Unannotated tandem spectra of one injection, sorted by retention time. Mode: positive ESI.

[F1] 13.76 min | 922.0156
184.9778,6.3; 301.2329,4.4; 341.9458,4.5; 585.1996,5.7; 622.0295,10.0; 623.0187,4.1; 677.9957,7.0; 922.0081,100.0

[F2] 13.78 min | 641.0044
382.1903,4.4; 455.9937,6.8; 517.9350,7.8; 518.0067,6.8; 525.0796,5.0; 540.0211,4.6; 562.0018,4.5; 602.0189,100.0; 602.9858,4.3; 603.0263,14.5; 622.0242,4.5; 637.9716,6.1; 641.0054,23.2

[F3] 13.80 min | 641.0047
280.9875,5.2; 289.9796,5.5; 295.9221,5.6; 331.9616,5.3; 373.9530,7.4; 374.8980,6.9; 436.1628,5.7; 455.9816,7.4; 470.8402,6.3; 537.9743,5.8; 540.0032,6.5; 568.2099,7.0; 582.0206,11.3; 602.0245,100.0; 603.0116,9.7; 604.0195,7.4; 619.9874,7.3; 622.0074,7.2; 622.0587,5.5; 641.0036,23.7

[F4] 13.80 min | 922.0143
303.1505,4.7; 413.2825,4.9; 507.7988,4.5; 539.9947,4.8; 540.7509,4.7; 622.0330,6.6; 640.8628,4.3; 644.0460,4.5; 922.0073,100.0

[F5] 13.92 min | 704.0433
158.0437,5.3; 440.8838,5.3; 496.9503,5.1; 521.9993,5.1; 538.0059,6.4; 582.0184,10.4; 593.3499,5.0; 602.0193,36.5; 602.9594,7.9; 622.0338,10.2; 623.0451,7.6; 644.0065,100.0; 645.0054,9.5; 646.0171,6.1; 677.9987,6.8

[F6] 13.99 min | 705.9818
288.8358,5.4; 517.9988,5.3; 540.0036,9.2; 562.8220,5.1; 602.0267,46.8; 603.0239,16.6; 604.0317,5.0; 622.0307,9.9; 644.0104,100.0; 645.0128,30.7; 685.9708,16.0; 705.9809,50.8

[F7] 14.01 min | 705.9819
173.0024,5.0; 223.0602,4.8; 323.0488,6.1; 414.8401,4.8; 477.9998,5.2; 490.2440,5.1; 490.7134,4.6; 520.0079,6.6; 582.0263,10.6; 601.9774,5.4; 602.0269,48.1; 603.0274,8.5; 622.0102,9.0; 644.0099,100.0; 645.0199,7.7; 650.0064,5.2; 657.9739,4.6; 665.9624,5.8; 685.9788,5.9; 704.0165,5.0; 705.9805,39.5

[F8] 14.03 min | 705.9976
332.2241,3.8; 455.9803,4.9; 467.0495,3.8; 478.0101,4.0; 533.9526,3.9; 555.9613,7.0; 582.0208,7.2; 583.0260,5.3; 599.9722,4.7; 602.0389,33.3; 603.0289,7.9; 613.8853,4.7; 644.0231,100.0; 644.2673,3.8; 645.0183,11.1; 685.9801,5.6; 705.9955,29.2

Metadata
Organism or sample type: Trachymyrmex septentrionalis
Instrument: impact
Preparation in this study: DCM:MeOH 2:1 extraction; UltiMate 3000 UPLC, Kinetex 1.7 um C18 column (50x2.1 mm), Maxis Q-TOF (Bruker) ESI positive MS/MS.
Sample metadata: extract: dichloromethane-methanol 2:1; material: ant; treatment: Trichoderma sp. JKS1879
Dataset: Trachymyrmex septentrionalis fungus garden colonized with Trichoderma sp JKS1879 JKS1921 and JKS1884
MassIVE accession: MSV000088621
